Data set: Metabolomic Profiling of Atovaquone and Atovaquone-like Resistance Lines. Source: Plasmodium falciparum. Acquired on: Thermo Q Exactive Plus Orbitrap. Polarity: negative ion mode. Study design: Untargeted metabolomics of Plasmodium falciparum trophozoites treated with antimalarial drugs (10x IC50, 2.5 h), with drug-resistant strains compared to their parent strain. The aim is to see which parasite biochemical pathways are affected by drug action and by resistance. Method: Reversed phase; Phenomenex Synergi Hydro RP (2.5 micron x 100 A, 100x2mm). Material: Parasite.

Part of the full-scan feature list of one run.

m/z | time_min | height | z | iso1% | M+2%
369.313 | 20.97 | 4.8e4 | - | - | -
416.312 | 20.97 | 4.8e4 | - | - | -
320.200 | 20.98 | 2.2e5 | 1 | 17 | 34
378.338 | 20.98 | 1.5e5 | 1 | 25 | -
610.590 | 20.98 | 1.3e5 | 1 | 41 | -
337.237 | 20.98 | 1.1e5 | 1 | 21 | -
401.303 | 20.98 | 1.0e5 | 1 | 23 | -
424.344 | 20.98 | 8.0e4 | 1 | 28 | -
511.375 | 20.98 | 5.9e4 | - | - | -
330.229 | 20.99 | 2.2e5 | 1 | 15 | -
447.336 | 20.99 | 1.5e5 | 1 | 24 | 26
270.208 | 20.99 | 1.3e5 | 1 | 17 | -
372.276 | 20.99 | 1.2e5 | 1 | 22 | -
540.464 | 20.99 | 7.6e4 | 1 | 35 | -
341.281 | 20.99 | 5.5e4 | - | - | -
471.381 | 21.00 | 2.6e5 | 1 | 28 | -
500.407 | 21.00 | 5.2e4 | - | - | -
397.308 | 21.01 | 2.4e5 | 1 | 21 | -
476.363 | 21.01 | 6.9e4 | 1 | 28 | 28
373.263 | 21.01 | 4.9e4 | - | - | -
397.380 | 21.02 | 2.0e5 | - | - | -
395.365 | 21.02 | 1.5e5 | 1 | 26 | -
257.212 | 21.02 | 4.6e4 | - | - | -
433.357 | 21.03 | 2.9e5 | 1 | 25 | 30
698.606 | 21.04 | 4.9e4 | 1 | 48 | -
485.433 | 21.05 | 8.6e4 | 1 | 25 | -
484.376 | 21.05 | 5.8e4 | 1 | 29 | -
529.332 | 21.05 | 5.5e4 | 1 | 39 | -
460.376 | 21.06 | 7.6e4 | - | - | -
261.188 | 21.06 | 6.1e4 | - | - | -
398.384 | 21.06 | 5.6e4 | - | - | -
455.328 | 21.06 | 4.8e4 | - | - | -
281.174 | 21.07 | 1.1e5 | 1 | 16 | -
407.284 | 21.07 | 5.2e4 | - | - | -
447.137 | 21.10 | 1.1e5 | 1 | 16 | -
427.354 | 21.10 | 1.0e5 | 1 | 21 | -
340.250 | 21.10 | 5.0e4 | - | - | -
628.284 | 21.11 | 1.4e5 | 1 | 38 | -
464.127 | 21.11 | 1.0e5 | 1 | 18 | -
470.397 | 21.11 | 9.6e4 | 1 | 25 | -
561.241 | 21.11 | 7.0e4 | 1 | 29 | -
407.292 | 21.11 | 6.7e4 | 1 | 20 | -
368.281 | 21.11 | 6.2e4 | - | - | -
430.365 | 21.11 | 6.2e4 | 1 | 28 | -
473.396 | 21.11 | 5.8e4 | - | - | -
463.330 | 21.11 | 5.7e4 | - | - | -
361.250 | 21.12 | 1.2e5 | 1 | 27 | -
653.302 | 21.13 | 2.5e5 | 1 | 37 | 8
376.263 | 21.13 | 2.4e5 | 1 | 19 | 31
386.292 | 21.13 | 1.2e5 | 1 | 21 | -
301.060 | 21.13 | 4.8e4 | - | - | -
674.362 | 21.14 | 2.3e5 | 1 | 40 | 11
493.329 | 21.14 | 2.0e5 | 1 | 30 | -
334.241 | 21.14 | 1.4e5 | 1 | 16 | 12
533.083 | 21.14 | 8.7e4 | 1 | 33 | -
354.227 | 21.14 | 8.3e4 | 1 | 17 | -
469.284 | 21.14 | 5.8e4 | 1 | 35 | 36
613.516 | 21.14 | 5.0e4 | - | - | -
299.234 | 21.15 | 2.5e5 | 1 | 18 | -
378.248 | 21.15 | 2.5e5 | 1 | 14 | -
491.163 | 21.15 | 6.5e4 | - | - | -
377.252 | 21.16 | 1.3e5 | - | - | -
433.308 | 21.17 | 1.5e5 | 1 | 27 | -
365.281 | 21.17 | 6.3e4 | 1 | 23 | -
510.428 | 21.17 | 6.1e4 | 1 | 31 | -
773.431 | 21.17 | 5.6e4 | 1 | 46 | -
469.365 | 21.18 | 1.9e5 | 1 | 24 | -
477.317 | 21.18 | 6.2e4 | - | - | -
393.313 | 21.18 | 5.8e4 | - | - | -
453.334 | 21.19 | 9.9e4 | 1 | 26 | -
471.417 | 21.20 | 9.2e4 | - | - | -
568.506 | 21.21 | 2.9e5 | 1 | 39 | 6
432.385 | 21.21 | 1.9e5 | 1 | 28 | -
297.244 | 21.21 | 1.7e5 | 1 | 19 | -
346.260 | 21.21 | 8.1e4 | 1 | 19 | -
306.208 | 21.21 | 6.7e4 | - | - | -
313.250 | 21.21 | 4.7e4 | - | - | -
371.328 | 21.22 | 6.4e4 | - | - | -
290.176 | 21.25 | 1.7e5 | 1 | 18 | -
319.228 | 21.25 | 9.4e4 | 1 | 21 | -
427.318 | 21.26 | 1.2e5 | 1 | 28 | -
472.412 | 21.26 | 1.0e5 | 1 | 28 | -
416.302 | 21.26 | 8.7e4 | 1 | 24 | -
412.391 | 21.26 | 5.6e4 | - | - | -
437.339 | 21.26 | 5.5e4 | 1 | 33 | -
528.475 | 21.27 | 2.0e5 | 1 | 32 | -
269.212 | 21.27 | 1.4e5 | 1 | 22 | -
610.590 | 21.27 | 1.3e5 | 1 | 44 | 11
474.396 | 21.27 | 1.3e5 | - | - | -
404.306 | 21.27 | 6.4e4 | - | - | -
431.313 | 21.27 | 5.8e4 | - | - | -
469.402 | 21.28 | 1.6e5 | 1 | 28 | -
745.650 | 21.28 | 9.6e4 | 1 | 53 | -
485.360 | 21.28 | 6.6e4 | 1 | 25 | -
495.379 | 21.29 | 2.1e5 | 1 | 26 | -
445.356 | 21.29 | 4.8e4 | 1 | 26 | 26
485.396 | 21.29 | 4.8e4 | - | - | -
518.403 | 21.31 | 2.6e5 | - | - | -
339.302 | 21.31 | 1.7e5 | 1 | 22 | -
509.363 | 21.31 | 6.8e4 | - | - | -
